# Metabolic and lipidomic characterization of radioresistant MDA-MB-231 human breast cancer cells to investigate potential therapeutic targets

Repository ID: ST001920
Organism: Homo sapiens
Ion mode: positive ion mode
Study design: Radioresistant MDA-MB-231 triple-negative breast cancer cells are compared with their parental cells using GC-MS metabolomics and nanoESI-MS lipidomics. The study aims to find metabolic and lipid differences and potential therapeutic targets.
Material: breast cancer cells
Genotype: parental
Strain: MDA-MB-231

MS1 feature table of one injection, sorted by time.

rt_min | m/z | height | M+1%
0.02 | 576.4 | 2.1e4 | -
0.02 | 628.3 | 1.7e4 | -
0.02 | 777.3 | 1.9e4 | 54
0.02 | 817.8 | 2.4e4 | -
0.02 | 718.6 | 1.9e4 | -
0.02 | 773.4 | 2.1e4 | -
0.02 | 767.4 | 1.5e4 | -
0.03 | 733.7 | 2.2e4 | -
0.03 | 624.8 | 2.2e4 | -
0.03 | 641.4 | 1.8e4 | -
0.03 | 1057.7 | 1.5e4 | -
0.03 | 746.2 | 2.1e4 | -
0.03 | 790.9 | 1.5e4 | -
0.03 | 894.7 | 1.6e4 | -
0.03 | 606.2 | 1.6e4 | -
0.03 | 734.2 | 2.8e4 | -
0.03 | 794.5 | 1.9e4 | -
0.03 | 719.1 | 1.8e4 | -
0.03 | 719.8 | 1.8e4 | -
0.04 | 1010.0 | 2.7e4 | -
0.04 | 579.4 | 2.0e4 | -
0.04 | 960.0 | 1.6e4 | -
0.04 | 1009.5 | 2.5e4 | -
0.04 | 808.3 | 2.0e4 | -
0.04 | 537.1 | 1.8e4 | -
0.04 | 504.7 | 1.6e4 | -
0.04 | 733.1 | 1.5e4 | -
0.04 | 815.0 | 2.3e4 | -
0.04 | 829.0 | 1.9e4 | -
0.04 | 592.5 | 2.5e4 | -
0.04 | 536.9 | 1.5e4 | -
0.04 | 785.5 | 2.7e4 | -
0.04 | 579.9 | 1.6e4 | -
0.05 | 1036.4 | 2.2e4 | -
0.05 | 824.1 | 2.1e4 | -
0.05 | 777.4 | 1.8e4 | -
0.05 | 609.3 | 2.5e4 | -
0.05 | 773.4 | 1.9e4 | -
0.05 | 775.3 | 1.7e4 | -
0.05 | 480.6 | 1.6e4 | -
0.05 | 627.6 | 1.5e4 | -
0.05 | 813.3 | 1.5e4 | -
0.05 | 1019.6 | 1.5e4 | -
0.05 | 816.2 | 2.1e4 | -
0.05 | 632.8 | 2.1e4 | -
0.05 | 1041.7 | 2.0e4 | 86
0.05 | 462.0 | 1.7e4 | -
0.05 | 730.5 | 1.6e4 | -
0.05 | 830.4 | 1.6e4 | -
0.05 | 835.7 | 1.5e4 | -
0.05 | 606.3 | 1.5e4 | -
0.05 | 822.4 | 2.5e4 | -
0.05 | 607.8 | 2.3e4 | -
0.05 | 612.3 | 2.2e4 | -
0.05 | 798.0 | 1.8e4 | -
0.05 | 849.1 | 1.7e4 | -
0.05 | 773.0 | 1.7e4 | -
0.05 | 1071.2 | 1.6e4 | -
0.05 | 812.8 | 1.5e4 | -
0.05 | 523.1 | 1.5e4 | -
0.05 | 784.6 | 3.1e4 | -
0.05 | 814.8 | 2.3e4 | -
0.05 | 797.7 | 2.2e4 | -
0.05 | 794.4 | 1.9e4 | -
0.05 | 777.0 | 1.8e4 | -
0.05 | 987.3 | 1.8e4 | -
0.06 | 585.1 | 2.2e4 | -
0.06 | 1040.6 | 1.9e4 | -
0.06 | 732.0 | 1.7e4 | -
0.06 | 613.3 | 1.7e4 | -
0.06 | 621.0 | 1.5e4 | -
0.06 | 944.1 | 1.5e4 | 85
0.06 | 834.9 | 2.9e4 | -
0.06 | 563.4 | 2.5e4 | -
0.06 | 824.4 | 2.4e4 | -
0.06 | 796.7 | 2.2e4 | -
0.06 | 718.5 | 2.1e4 | -
0.06 | 790.9 | 2.0e4 | -
0.06 | 670.6 | 2.0e4 | -
0.06 | 1033.2 | 1.9e4 | -
0.06 | 1043.6 | 1.8e4 | -
0.06 | 807.8 | 1.8e4 | -
0.06 | 840.8 | 1.7e4 | -
0.06 | 681.3 | 1.6e4 | -
0.06 | 841.9 | 1.6e4 | 84
0.06 | 1033.6 | 1.5e4 | -
0.06 | 896.7 | 1.9e4 | -
0.06 | 1087.4 | 1.9e4 | -
0.06 | 831.5 | 1.8e4 | -
0.06 | 805.5 | 1.8e4 | -
0.06 | 775.1 | 1.7e4 | -
0.06 | 1037.9 | 1.6e4 | -
0.06 | 633.3 | 1.6e4 | -
0.06 | 758.1 | 2.8e4 | -
0.06 | 798.6 | 2.0e4 | -
0.06 | 783.1 | 1.8e4 | -
0.06 | 816.5 | 2.8e4 | -
0.06 | 790.6 | 2.1e4 | -
0.06 | 677.1 | 1.8e4 | -
0.06 | 680.3 | 1.8e4 | -
0.06 | 763.5 | 1.5e4 | -
0.07 | 808.5 | 2.5e4 | 65
0.07 | 594.0 | 2.3e4 | -
0.07 | 823.4 | 2.0e4 | -
0.07 | 821.4 | 1.8e4 | -
0.07 | 1043.1 | 1.8e4 | 69
0.07 | 1088.2 | 1.8e4 | -
0.07 | 1033.9 | 1.7e4 | 91
0.07 | 591.7 | 1.7e4 | -
0.07 | 984.4 | 1.6e4 | -
0.07 | 705.9 | 1.6e4 | -
0.07 | 632.8 | 1.6e4 | -
0.07 | 759.1 | 2.7e4 | -
0.07 | 624.8 | 2.6e4 | -
0.07 | 812.4 | 1.8e4 | -
0.07 | 823.9 | 1.8e4 | -
0.07 | 533.2 | 1.7e4 | -
0.07 | 598.6 | 1.7e4 | -
0.07 | 833.7 | 2.5e4 | -
0.07 | 624.3 | 2.1e4 | -
0.07 | 775.9 | 1.9e4 | -
0.07 | 706.8 | 1.8e4 | -
0.07 | 584.7 | 1.8e4 | -
0.07 | 730.5 | 1.6e4 | -
0.07 | 782.7 | 3.1e4 | -
0.07 | 1014.6 | 2.6e4 | -
0.07 | 679.0 | 2.4e4 | -
0.07 | 774.2 | 2.3e4 | -
0.07 | 775.7 | 2.2e4 | -
0.07 | 687.6 | 1.9e4 | -
0.07 | 1042.0 | 1.9e4 | -
0.07 | 1169.3 | 1.8e4 | -
0.07 | 811.8 | 1.7e4 | -
0.07 | 684.6 | 1.6e4 | -
0.07 | 842.9 | 1.6e4 | -
0.07 | 639.3 | 1.5e4 | -
0.07 | 508.7 | 1.9e4 | -
0.07 | 703.0 | 1.8e4 | -
0.07 | 744.4 | 1.6e4 | -
0.08 | 615.4 | 1.9e4 | -
0.08 | 1157.0 | 1.5e4 | -
0.08 | 579.9 | 1.9e4 | -
0.08 | 704.9 | 1.7e4 | -
0.08 | 1055.1 | 1.5e4 | -
0.08 | 1045.4 | 1.5e4 | -
0.08 | 1044.7 | 1.5e4 | -
0.08 | 894.4 | 1.5e4 | -
0.08 | 750.4 | 1.8e4 | -
0.08 | 1072.3 | 1.6e4 | -
0.08 | 1030.4 | 1.5e4 | -
0.08 | 1028.1 | 1.5e4 | -
0.08 | 608.5 | 3.1e4 | -
0.08 | 595.3 | 2.5e4 | -
0.08 | 718.5 | 2.4e4 | -
0.08 | 1038.2 | 2.2e4 | -
0.08 | 1057.9 | 2.1e4 | -
0.08 | 687.2 | 1.7e4 | -
0.08 | 826.3 | 1.9e4 | -
0.08 | 772.6 | 1.8e4 | -
0.08 | 622.9 | 1.6e4 | -
0.08 | 762.9 | 1.5e4 | -
0.09 | 1010.0 | 2.7e4 | -
0.09 | 596.3 | 2.0e4 | -
0.09 | 577.4 | 1.9e4 | -
0.09 | 1072.0 | 1.5e4 | -
0.09 | 600.8 | 1.5e4 | -
0.09 | 808.3 | 2.3e4 | -
0.09 | 733.8 | 2.1e4 | -
0.09 | 577.2 | 2.0e4 | -
0.09 | 830.6 | 1.8e4 | -
0.09 | 770.5 | 1.6e4 | -
0.09 | 833.8 | 2.4e4 | -
0.09 | 797.1 | 1.9e4 | -
0.09 | 685.2 | 1.8e4 | -
0.09 | 747.3 | 1.7e4 | -
0.09 | 1044.3 | 1.6e4 | -
0.09 | 610.2 | 2.8e4 | -
0.09 | 720.7 | 2.5e4 | -
0.09 | 748.3 | 2.0e4 | -
0.09 | 766.3 | 1.8e4 | -
0.10 | 832.1 | 2.7e4 | -
0.10 | 986.2 | 2.4e4 | -
0.10 | 806.4 | 2.1e4 | -
0.10 | 627.9 | 1.8e4 | -
0.10 | 1039.0 | 1.6e4 | -
0.10 | 595.4 | 2.3e4 | -
0.10 | 704.4 | 2.3e4 | -
0.10 | 626.8 | 2.2e4 | -
0.10 | 1037.1 | 2.0e4 | -
0.10 | 793.5 | 1.9e4 | -
0.10 | 797.8 | 1.9e4 | -
0.10 | 622.6 | 1.8e4 | -
0.10 | 748.5 | 1.8e4 | -
0.10 | 1039.5 | 1.5e4 | -
0.10 | 784.0 | 1.9e4 | -
0.10 | 836.1 | 1.7e4 | -
0.10 | 920.5 | 1.6e4 | -
0.10 | 614.3 | 1.5e4 | -
0.10 | 578.3 | 2.6e4 | -
0.10 | 746.8 | 2.4e4 | -
0.10 | 721.3 | 2.2e4 | -
0.10 | 794.4 | 2.0e4 | -
0.10 | 617.0 | 1.7e4 | -
0.10 | 1069.7 | 1.7e4 | -
0.10 | 1097.4 | 1.6e4 | -
0.10 | 734.2 | 2.7e4 | -
0.10 | 811.5 | 2.0e4 | -
0.10 | 643.1 | 1.9e4 | -
0.10 | 647.3 | 1.5e4 | -
0.10 | 835.7 | 1.5e4 | -
0.11 | 720.0 | 2.3e4 | -
0.11 | 626.5 | 1.9e4 | -
0.11 | 794.8 | 1.8e4 | -
0.11 | 1015.4 | 1.7e4 | -
0.11 | 631.1 | 1.6e4 | -
0.11 | 836.6 | 1.5e4 | -
0.11 | 616.1 | 1.5e4 | -
0.11 | 789.3 | 3.1e4 | -
0.11 | 721.2 | 2.7e4 | -
0.11 | 816.0 | 2.3e4 | -
0.11 | 782.2 | 2.1e4 | -
0.11 | 562.5 | 1.9e4 | -
0.11 | 809.5 | 1.9e4 | -
0.11 | 806.5 | 1.9e4 | 57
0.11 | 591.1 | 1.6e4 | -
0.11 | 719.5 | 1.6e4 | -
0.11 | 814.2 | 1.6e4 | -
0.11 | 1146.5 | 1.5e4 | -
0.11 | 592.6 | 2.8e4 | -
0.11 | 684.1 | 2.0e4 | -
0.11 | 704.5 | 2.0e4 | -
0.11 | 642.0 | 1.9e4 | -
0.11 | 627.5 | 1.8e4 | -
0.11 | 613.8 | 1.6e4 | -
0.11 | 825.8 | 1.6e4 | -
0.11 | 532.4 | 2.2e4 | -
0.11 | 805.7 | 1.9e4 | -
0.11 | 685.0 | 1.9e4 | -
0.11 | 522.1 | 1.8e4 | -
0.11 | 614.7 | 1.8e4 | -
0.11 | 707.5 | 1.6e4 | -
0.11 | 823.7 | 1.6e4 | -
0.11 | 733.5 | 3.0e4 | -
0.11 | 768.5 | 2.3e4 | 55
0.11 | 608.0 | 2.0e4 | -
0.11 | 580.7 | 1.6e4 | -
0.11 | 796.0 | 1.5e4 | -
0.11 | 831.5 | 1.5e4 | -
0.12 | 744.5 | 1.8e4 | -
0.12 | 523.1 | 1.5e4 | -
0.12 | 622.9 | 2.5e4 | -
0.12 | 813.8 | 2.4e4 | -
0.12 | 592.2 | 2.2e4 | -
0.12 | 707.7 | 2.1e4 | -
0.12 | 797.3 | 1.8e4 | -
0.12 | 831.4 | 1.5e4 | -
0.12 | 1036.7 | 1.5e4 | -
0.12 | 680.0 | 1.5e4 | -
0.12 | 585.5 | 1.5e4 | -
0.12 | 609.4 | 2.9e4 | -
0.12 | 596.0 | 2.3e4 | 60
0.12 | 791.9 | 1.8e4 | -
0.12 | 821.7 | 1.7e4 | -
0.12 | 792.8 | 1.5e4 | -
0.12 | 681.1 | 1.5e4 | -
0.12 | 762.5 | 3.0e4 | -
0.12 | 768.4 | 2.3e4 | -
0.12 | 718.8 | 1.9e4 | -
0.12 | 722.4 | 1.5e4 | -
0.12 | 684.4 | 2.1e4 | -
0.12 | 1033.8 | 2.0e4 | -
0.12 | 792.2 | 1.6e4 | -
0.12 | 671.2 | 1.5e4 | -
0.12 | 591.1 | 1.5e4 | -
0.13 | 563.9 | 1.8e4 | -
0.13 | 617.3 | 1.7e4 | -
0.13 | 812.8 | 1.7e4 | -
0.13 | 811.5 | 1.7e4 | -
0.13 | 565.3 | 1.5e4 | -
0.13 | 829.8 | 1.9e4 | -
0.13 | 622.4 | 1.6e4 | -
0.13 | 1029.8 | 1.5e4 | -
0.13 | 627.1 | 2.7e4 | -
0.13 | 626.3 | 2.2e4 | -
0.13 | 1007.5 | 2.0e4 | -
0.13 | 718.1 | 1.9e4 | -
0.13 | 1027.6 | 1.6e4 | -
0.13 | 1029.2 | 1.5e4 | -
0.13 | 799.7 | 2.6e4 | -
0.13 | 703.5 | 2.3e4 | -
0.13 | 622.9 | 2.0e4 | -
0.13 | 815.5 | 1.7e4 | -
0.13 | 836.3 | 1.7e4 | -
0.13 | 777.8 | 1.6e4 | -
0.13 | 735.0 | 1.6e4 | -
0.13 | 763.4 | 1.5e4 | 64
0.13 | 706.5 | 2.7e4 | -
0.13 | 810.5 | 2.6e4 | -
0.13 | 822.3 | 2.1e4 | -
0.13 | 627.6 | 1.9e4 | -
0.13 | 596.2 | 1.9e4 | -
0.13 | 562.6 | 1.6e4 | -
0.13 | 640.4 | 1.6e4 | -
0.13 | 1071.7 | 1.5e4 | -
0.14 | 607.6 | 1.8e4 | -
0.14 | 1008.2 | 1.7e4 | -
0.14 | 508.4 | 1.7e4 | -
0.14 | 763.3 | 1.5e4 | 63
0.14 | 780.4 | 1.5e4 | -
0.14 | 832.3 | 2.4e4 | -
0.14 | 849.3 | 2.2e4 | -
0.14 | 754.6 | 1.7e4 | -
0.14 | 718.9 | 1.7e4 | -
0.14 | 799.9 | 2.5e4 | -
0.14 | 626.7 | 2.5e4 | -
0.14 | 1039.2 | 1.7e4 | 100
0.14 | 680.3 | 2.4e4 | -
0.14 | 824.5 | 1.6e4 | -
0.14 | 686.9 | 1.6e4 | -
0.14 | 1055.6 | 1.5e4 | -
0.14 | 720.0 | 2.7e4 | -
0.14 | 985.0 | 2.3e4 | -
0.14 | 1168.9 | 1.9e4 | -
0.15 | 504.5 | 1.8e4 | -
0.15 | 599.1 | 1.8e4 | -
0.15 | 799.0 | 1.8e4 | -
0.15 | 769.4 | 1.6e4 | -
0.15 | 832.5 | 2.3e4 | -
0.15 | 613.2 | 2.0e4 | -
0.15 | 1169.3 | 2.5e4 | -
0.15 | 702.3 | 2.1e4 | -
0.15 | 668.2 | 1.9e4 | -
0.15 | 1072.0 | 1.5e4 | -
0.15 | 610.4 | 2.4e4 | -
0.15 | 625.0 | 2.3e4 | -
0.15 | 537.2 | 2.1e4 | -
0.15 | 825.4 | 1.9e4 | 71
0.15 | 1034.7 | 1.9e4 | -
0.15 | 564.2 | 1.8e4 | -
0.15 | 744.6 | 1.6e4 | -
0.15 | 842.4 | 1.5e4 | -
0.15 | 632.1 | 1.5e4 | -
0.15 | 985.2 | 2.8e4 | 77
0.15 | 821.4 | 2.6e4 | 79
0.15 | 706.6 | 2.6e4 | -
0.15 | 1037.0 | 2.3e4 | -
0.15 | 1037.3 | 2.1e4 | 77
0.15 | 1035.9 | 2.1e4 | -
0.15 | 776.5 | 1.7e4 | -
0.15 | 826.7 | 1.7e4 | -
0.15 | 1068.9 | 1.5e4 | -
0.16 | 1042.3 | 2.1e4 | 74
0.16 | 606.6 | 1.9e4 | -
0.16 | 806.6 | 1.8e4 | -
0.16 | 798.0 | 1.7e4 | -
0.16 | 629.1 | 1.7e4 | -
0.16 | 1019.6 | 1.6e4 | 81
0.16 | 763.4 | 1.6e4 | -
0.16 | 1042.2 | 1.9e4 | 80
0.16 | 640.7 | 1.9e4 | -
0.16 | 811.7 | 1.7e4 | -
0.16 | 531.9 | 1.7e4 | -
0.16 | 617.8 | 1.7e4 | -
0.16 | 831.0 | 1.6e4 | -
0.16 | 807.5 | 1.6e4 | -
0.16 | 1072.4 | 1.6e4 | -
0.16 | 576.7 | 2.6e4 | -
0.16 | 796.7 | 2.3e4 | 76
0.16 | 783.6 | 2.3e4 | -
0.16 | 834.8 | 2.2e4 | -
0.16 | 461.8 | 1.8e4 | -
0.16 | 633.1 | 1.8e4 | -
0.16 | 1014.9 | 1.7e4 | -
0.16 | 778.0 | 1.7e4 | -
0.16 | 791.8 | 1.6e4 | -
0.16 | 1042.8 | 1.6e4 | -
0.16 | 944.3 | 1.6e4 | -
0.16 | 817.9 | 2.2e4 | -
0.16 | 504.6 | 2.0e4 | 50
0.16 | 986.7 | 1.9e4 | -
0.16 | 1040.3 | 1.6e4 | -
0.17 | 563.1 | 3.1e4 | -
0.17 | 810.5 | 3.0e4 | -
0.17 | 608.8 | 2.5e4 | -
0.17 | 735.5 | 1.8e4 | -
0.17 | 895.2 | 1.7e4 | -
0.17 | 1041.0 | 1.7e4 | -
0.17 | 533.2 | 1.5e4 | -
0.17 | 616.1 | 1.5e4 | -
0.17 | 680.9 | 1.5e4 | -
0.17 | 822.5 | 2.5e4 | -
0.17 | 641.3 | 2.1e4 | -
0.17 | 607.9 | 2.1e4 | -
0.17 | 835.6 | 2.0e4 | -
0.17 | 768.3 | 1.9e4 | -
0.17 | 833.6 | 1.7e4 | -
0.17 | 794.7 | 1.5e4 | -
0.17 | 720.8 | 2.5e4 | -
0.17 | 719.3 | 1.8e4 | -
0.17 | 773.4 | 1.7e4 | -
